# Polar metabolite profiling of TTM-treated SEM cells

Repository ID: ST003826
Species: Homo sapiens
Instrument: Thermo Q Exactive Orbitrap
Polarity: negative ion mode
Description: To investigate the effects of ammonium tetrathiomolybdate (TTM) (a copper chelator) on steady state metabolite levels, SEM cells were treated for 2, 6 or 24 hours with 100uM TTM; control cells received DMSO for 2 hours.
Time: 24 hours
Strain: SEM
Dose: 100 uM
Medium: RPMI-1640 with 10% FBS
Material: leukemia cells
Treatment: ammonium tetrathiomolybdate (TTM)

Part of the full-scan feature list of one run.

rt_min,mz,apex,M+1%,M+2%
10.80,198.004,7.8e6,6,-
10.80,247.045,6.3e6,10,12
10.84,393.011,9.7e7,13,4
10.84,392.015,2.5e7,-,-
10.84,133.014,2.1e7,-,-
10.84,379.032,1.2e7,11,-
10.88,191.019,2.9e7,7,2
10.88,94.980,1.2e7,-,-
10.88,103.003,4.3e6,-,-
10.88,565.048,3.7e6,18,-
10.90,135.030,4.5e8,5,1
10.90,423.022,3.0e8,13,4
10.90,207.014,1.1e8,7,2
10.90,422.026,7.3e7,-,-
10.90,407.027,6.4e6,13,5
10.90,75.009,5.9e6,-,-
10.90,415.036,5.1e6,-,-
10.90,261.025,4.8e6,-,-
10.90,351.037,4.7e6,-,-
10.90,437.018,3.8e6,15,-
10.98,279.035,6.9e6,12,3
11.00,273.025,1.0e7,13,2
11.02,104.035,4.1e6,-,-
11.04,94.980,1.1e7,-,-
11.04,176.020,4.2e6,6,-
11.07,309.046,7.0e6,11,-
11.07,221.030,4.8e6,8,-
11.13,163.025,1.9e7,-,-
11.17,249.025,5.2e6,9,-
11.17,305.051,4.5e6,12,-
11.21,341.072,5.5e6,12,4
11.21,182.009,5.3e6,8,-
11.25,334.010,2.0e7,-,-
11.25,75.009,9.5e6,-,-
11.25,304.995,5.9e6,9,-
11.27,335.006,7.6e7,10,3
11.31,118.998,3.5e8,3,1
11.31,75.009,1.5e7,-,-
11.35,246.990,1.6e8,7,2
11.35,245.993,4.1e7,-,-
